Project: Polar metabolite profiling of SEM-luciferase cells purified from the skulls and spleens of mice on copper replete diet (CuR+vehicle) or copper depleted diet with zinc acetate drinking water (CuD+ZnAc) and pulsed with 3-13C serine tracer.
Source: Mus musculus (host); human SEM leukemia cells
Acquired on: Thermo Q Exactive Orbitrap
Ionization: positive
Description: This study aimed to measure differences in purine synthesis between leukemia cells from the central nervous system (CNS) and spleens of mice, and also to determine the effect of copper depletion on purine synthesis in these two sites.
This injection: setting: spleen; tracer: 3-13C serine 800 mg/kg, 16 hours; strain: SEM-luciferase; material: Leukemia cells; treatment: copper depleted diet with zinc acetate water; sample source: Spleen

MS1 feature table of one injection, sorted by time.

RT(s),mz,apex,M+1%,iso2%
553,708.482,2.6e5,55,-
553,379.088,2.1e5,-,-
553,129.065,1.9e5,-,-
553,369.020,1.2e5,-,-
554,410.352,6.2e5,-,-
554,293.074,2.7e5,-,-
554,270.095,2.6e5,-,-
554,329.034,2.3e5,-,-
554,442.093,2.3e5,-,-
554,205.080,2.2e5,-,-
554,507.046,2.0e5,-,-
554,413.371,1.8e5,-,-
554,150.112,1.6e5,-,-
554,750.375,1.5e5,-,-
554,193.001,1.3e5,-,-
554,256.221,1.1e5,-,-
555,245.107,3.5e5,-,-
555,433.070,3.1e5,-,-
555,428.115,2.8e5,-,-
555,226.068,1.5e5,-,-
555,308.052,1.2e5,-,-
555,658.476,1.1e5,-,-
555,210.110,9.8e4,-,-
556,256.088,1.5e5,-,-
556,116.058,1.4e5,-,-
556,155.044,1.3e5,-,-
556,199.143,1.2e5,-,-
557,156.987,2.6e5,-,-
557,323.095,1.9e5,-,-
557,189.086,1.6e5,-,-
557,184.060,1.0e5,-,-
559,320.047,3.2e5,-,-
560,158.044,6.2e5,-,-
560,174.997,5.6e5,-,-
560,350.996,4.8e5,-,-
560,310.099,1.9e5,-,-
560,150.127,1.6e5,-,-
560,347.009,1.6e5,-,-
560,236.091,1.5e5,-,-
560,282.123,1.4e5,-,-
560,444.109,1.3e5,-,-
560,788.583,1.2e5,-,-
561,320.095,4.0e5,-,-
561,641.999,3.6e5,-,-
561,144.986,2.3e5,-,-
561,297.123,2.1e5,-,-
561,447.049,1.9e5,-,-
561,212.053,1.5e5,-,-
562,844.408,3.1e5,61,-
562,156.028,3.1e5,-,-
562,128.034,2.2e5,-,-
562,71.939,2.0e5,-,-
562,219.054,1.7e5,-,-
562,143.044,1.5e5,-,-
562,379.008,1.5e5,-,-
562,114.066,1.4e5,-,-
562,164.055,1.3e5,-,-
562,243.044,1.3e5,-,-
562,533.354,1.3e5,-,-
562,165.018,1.3e5,-,-
562,170.080,1.2e5,-,-
563,722.477,6.7e5,-,-
563,212.041,4.9e5,-,-
563,146.044,3.4e5,-,-
563,239.062,2.5e5,-,-
563,209.152,2.0e5,-,-
563,113.023,1.8e5,-,-
564,449.993,6.8e5,-,-
564,138.054,6.0e5,-,-
564,235.052,3.6e5,-,-
564,433.014,3.3e5,-,-
564,182.080,2.4e5,-,-
564,206.064,1.9e5,-,-
564,256.024,1.7e5,-,-
564,429.062,1.7e5,-,-
564,269.203,1.6e5,-,-
564,388.235,1.5e5,-,-
564,643.001,1.5e5,-,-
564,218.063,1.4e5,-,-
564,391.028,1.4e5,-,-
564,112.095,1.3e5,-,-
564,136.111,1.2e5,-,-
564,167.081,1.1e5,-,-
564,524.072,1.0e5,-,-
566,131.162,5.6e5,-,-
566,131.033,5.4e5,-,-
566,239.027,3.2e5,-,-
566,178.070,3.1e5,-,-
566,451.024,2.7e5,-,-
566,491.003,2.7e5,-,-
566,168.065,2.3e5,-,-
566,404.988,2.0e5,-,-
566,271.037,1.9e5,-,-
566,314.096,1.9e5,-,-
566,406.037,1.8e5,-,-
566,422.013,1.8e5,-,-
566,126.054,1.8e5,-,-
566,257.036,1.7e5,-,-
566,266.079,1.7e5,-,-
566,198.075,1.7e5,-,-
566,247.160,1.6e5,-,-
566,386.073,1.6e5,-,-
566,652.018,1.5e5,-,-
566,391.067,1.5e5,-,-
566,264.064,1.4e5,-,-
566,426.101,1.4e5,-,-
566,347.081,1.3e5,-,-
566,430.094,1.2e5,-,-
566,317.034,1.2e5,-,-
566,514.088,1.1e5,-,-
566,224.088,9.5e4,-,-
567,186.076,5.9e5,-,-
567,325.063,5.4e5,-,-
567,103.131,5.2e5,-,-
567,236.994,4.0e5,-,-
567,129.018,3.3e5,-,-
567,217.079,1.6e5,-,-
567,451.094,1.5e5,-,-
567,468.360,1.5e5,-,-
567,345.026,1.4e5,-,-
567,248.071,1.4e5,-,-
567,249.054,1.3e5,-,-
567,472.311,1.2e5,-,-
567,297.023,1.2e5,-,-
568,625.082,2.6e5,-,-
568,232.038,2.3e5,-,-
568,215.064,1.9e5,-,-
568,306.070,1.7e5,-,-
568,159.028,1.6e5,-,-
568,405.078,1.4e5,-,-
568,386.143,1.2e5,-,-
568,267.076,1.2e5,-,-
568,220.078,1.2e5,-,-
569,289.045,5.1e5,-,-
569,424.066,3.3e5,-,-
569,368.063,2.3e5,-,-
569,614.450,1.2e5,-,-
569,162.008,1.0e5,-,-
570,319.050,7.0e5,-,-
570,307.054,5.7e5,23,-
570,253.061,2.2e5,-,-
570,134.117,2.0e5,-,-
570,388.126,1.7e5,-,-
570,615.121,1.7e5,-,-
570,233.061,1.6e5,-,-
570,368.297,1.5e5,-,-
570,335.083,1.5e5,-,-
570,131.117,1.4e5,-,-
570,370.115,1.3e5,-,-
570,282.123,1.1e5,-,-
571,231.093,6.7e5,-,-
571,277.094,5.3e5,-,-
571,340.071,4.5e5,-,-
571,324.078,4.1e5,-,-
571,319.063,3.2e5,-,-
571,427.062,3.0e5,-,-
571,390.045,3.0e5,-,-
571,445.072,2.9e5,-,-
571,304.055,2.9e5,-,-
571,381.024,2.7e5,-,-
571,385.042,2.1e5,-,-
571,233.072,2.0e5,-,-
571,245.036,1.5e5,-,-
571,242.061,1.4e5,-,-
571,132.101,1.4e5,-,-
571,213.085,1.4e5,-,-
571,403.096,1.3e5,-,-
572,232.077,3.9e5,-,-
572,275.079,3.9e5,-,-
572,303.071,3.2e5,-,-
572,295.102,3.2e5,-,-
572,260.069,3.0e5,-,-
572,159.157,2.8e5,-,-
572,339.087,2.2e5,-,-
572,203.066,1.8e5,-,-
572,164.102,1.8e5,-,-
572,184.081,1.4e5,-,-
572,337.073,1.2e5,-,-
572,234.093,1.2e5,-,-
572,208.043,1.1e5,-,-
575,112.086,1.1e5,-,-
576,136.112,1.2e5,-,-
576,665.431,1.1e5,-,-
576,514.088,1.1e5,-,-
576,379.008,1.0e5,-,-
577,277.130,2.8e5,-,-
577,214.030,2.2e5,-,-
578,484.077,2.1e5,-,-
579,512.022,1.3e5,-,-
579,377.998,1.2e5,-,-
579,489.332,1.2e5,-,-
581,146.165,4.3e5,-,-
581,234.072,2.3e5,-,-
581,220.001,2.2e5,-,-
581,270.140,2.0e5,-,-
581,444.283,2.0e5,-,-
581,424.042,1.6e5,-,-
581,757.057,1.5e5,-,-
581,204.048,1.3e5,-,-
581,370.149,1.3e5,-,-
581,470.977,1.2e5,-,-
581,420.296,9.6e4,-,-
581,194.084,9.6e4,-,-
581,247.050,9.6e4,-,-
581,210.111,9.5e4,-,-
582,162.112,1.1e5,-,-
582,342.996,9.5e4,-,-
582,246.979,8.2e4,-,-
583,144.030,1.0e5,-,-
583,179.982,8.6e4,-,-
584,143.029,4.3e5,-,-
584,316.070,4.1e5,26,-
584,209.001,3.8e5,-,-
584,120.966,2.6e5,-,-
584,429.038,1.9e5,-,-
584,570.424,1.8e5,-,-
584,446.021,1.1e5,-,-
584,389.051,1.1e5,-,-
584,432.255,1.1e5,-,-
584,457.295,9.9e4,-,-
584,239.062,9.2e4,-,-
584,210.074,9.0e4,-,-
585,358.081,5.7e5,-,-
585,305.016,5.5e5,-,-
585,205.033,5.3e5,-,-
585,428.359,4.2e5,-,-
585,393.990,2.4e5,-,-
585,326.995,1.7e5,-,-
585,252.987,1.5e5,-,-
585,303.057,1.3e5,-,-
585,284.039,1.1e5,-,-
585,330.250,1.0e5,-,-
585,165.050,9.8e4,-,-
585,125.107,7.8e4,-,-
586,154.044,1.0e5,-,-
588,262.095,1.7e5,-,-
588,230.135,7.6e4,-,-
590,213.085,1.9e5,-,-
590,249.102,1.9e5,-,-
590,358.351,1.5e5,-,-
590,167.081,1.5e5,-,-
590,195.076,1.2e5,-,-
590,424.342,1.1e5,-,-
590,118.090,1.0e5,-,-
590,377.307,1.0e5,-,-
590,213.158,8.8e4,-,-
590,444.109,8.6e4,-,-
590,178.158,8.1e4,-,-
590,258.162,8.0e4,-,-
591,185.989,3.1e5,-,-
591,353.091,2.1e5,-,-
591,366.281,9.8e4,-,-
591,350.289,9.8e4,-,-
591,191.142,7.0e4,-,-
592,597.966,2.1e5,-,-
592,386.143,1.2e5,-,-
592,321.938,9.0e4,-,-
592,194.065,6.5e4,-,-
593,308.058,9.0e4,-,-
593,131.117,8.1e4,-,-
593,211.022,7.9e4,-,-
593,214.142,7.8e4,-,-
593,333.286,7.6e4,-,-
594,401.896,1.1e5,-,-
594,419.091,9.8e4,-,-
594,212.053,9.7e4,-,-
594,120.044,9.2e4,-,-
594,183.039,9.1e4,-,-
594,148.096,8.9e4,-,-
594,185.164,8.5e4,-,-
594,142.141,7.8e4,-,-
594,284.187,7.3e4,-,-
594,144.101,6.9e4,-,-
596,203.006,2.7e5,-,-
596,263.116,2.3e5,-,-
596,332.047,1.9e5,-,-
596,343.090,1.8e5,-,-
596,283.958,1.4e5,-,-
596,709.484,1.1e5,-,-
596,300.972,9.2e4,-,-
596,279.062,8.9e4,-,-
596,393.271,8.3e4,-,-
596,264.064,8.1e4,-,-
596,324.276,7.6e4,-,-
596,333.068,6.7e4,-,-
597,412.367,5.9e5,-,-
597,335.060,2.1e5,-,-
597,294.106,1.3e5,-,-
597,403.096,1.1e5,-,-
597,156.065,1.0e5,-,-
597,189.195,1.0e5,-,-
597,118.090,1.0e5,-,-
597,426.101,1.0e5,-,-
597,160.096,9.9e4,-,-
597,210.183,9.4e4,-,-
597,136.075,9.0e4,-,-
597,512.382,8.5e4,-,-
597,351.059,8.3e4,-,-
597,149.059,8.0e4,-,-
597,283.181,7.7e4,-,-
597,152.034,7.6e4,-,-
597,277.190,7.5e4,-,-
597,114.115,7.4e4,-,-
599,482.085,1.4e5,-,-
599,442.094,1.1e5,-,-
599,249.054,8.2e4,-,-
600,380.839,1.2e5,-,-
600,142.049,7.7e4,-,-
601,182.044,9.5e4,-,-
601,113.023,7.6e4,-,-
603,142.947,6.5e5,-,-
603,262.899,2.0e5,-,-
603,338.063,1.7e5,-,-
603,221.014,1.0e5,-,-
603,309.215,7.1e4,-,-
603,244.148,7.1e4,-,-
604,386.073,2.2e5,-,-
604,223.072,2.1e5,-,-
604,127.050,9.9e4,-,-
604,433.306,8.3e4,-,-
604,112.086,7.1e4,-,-
605,369.035,1.0e5,-,-
605,420.296,9.2e4,-,-
605,118.090,9.1e4,-,-
605,146.081,8.4e4,-,-
605,413.984,8.2e4,-,-
605,184.132,8.1e4,-,-
605,446.359,7.9e4,-,-
605,343.243,7.7e4,-,-
605,125.107,7.4e4,-,-
607,73.076,1.4e5,-,-
607,164.929,9.1e4,-,-
607,224.089,8.6e4,-,-
607,214.142,8.2e4,-,-
608,231.093,4.3e5,-,-
608,347.056,1.9e5,-,-
608,383.110,1.1e5,-,-
608,118.081,1.0e5,-,-
608,439.357,9.7e4,-,-
608,166.097,8.8e4,-,-
608,650.434,8.5e4,-,-
608,131.117,7.1e4,-,-
610,711.988,1.1e5,-,-
611,227.052,2.8e5,-,-
611,277.093,2.0e5,-,-
611,346.025,2.0e5,-,-
611,277.046,1.3e5,-,-
611,469.021,1.2e5,-,-
611,213.085,1.2e5,-,-
611,363.016,1.2e5,-,-
611,124.112,9.0e4,-,-
611,299.026,8.8e4,-,-
611,186.112,8.4e4,-,-
611,183.974,8.1e4,-,-
611,384.292,7.0e4,-,-
612,112.050,1.9e5,-,-
612,259.037,1.4e5,-,-
612,207.016,1.3e5,-,-
612,167.033,9.6e4,-,-
612,165.067,8.6e4,-,-
612,102.091,8.5e4,-,-
612,211.022,8.2e4,-,-
612,337.315,7.6e4,-,-
612,445.310,7.4e4,-,-
613,473.235,1.2e5,-,-
613,192.138,9.0e4,-,-
613,143.081,8.2e4,-,-
614,370.115,3.9e5,-,-
614,393.083,3.3e5,-,-
614,309.029,3.1e5,-,-
614,429.363,1.2e5,-,-
614,227.172,1.1e5,-,-
614,322.099,1.1e5,-,-
614,436.317,1.0e5,-,-
614,415.367,8.7e4,-,-
614,281.017,8.4e4,-,-
614,477.339,8.4e4,-,-
614,461.181,8.4e4,-,-
614,356.152,7.9e4,-,-
614,163.111,7.7e4,-,-
615,431.359,4.0e5,-,-
615,399.373,8.8e4,-,-
615,356.263,8.5e4,-,-
615,345.026,7.4e4,-,-
617,411.091,1.1e5,-,-
617,324.276,9.9e4,-,-
617,283.181,8.8e4,-,-
617,125.037,8.5e4,-,-
618,304.091,1.4e5,-,-
618,304.055,1.1e5,-,-
618,389.061,1.1e5,-,-
618,372.933,9.8e4,-,-
618,207.122,8.3e4,-,-
618,238.085,7.8e4,-,-
618,140.070,6.9e4,-,-
619,164.127,1.9e5,-,-
619,187.180,1.4e5,-,-
619,156.028,1.2e5,-,-
619,228.119,1.1e5,-,-
619,141.050,9.8e4,-,-
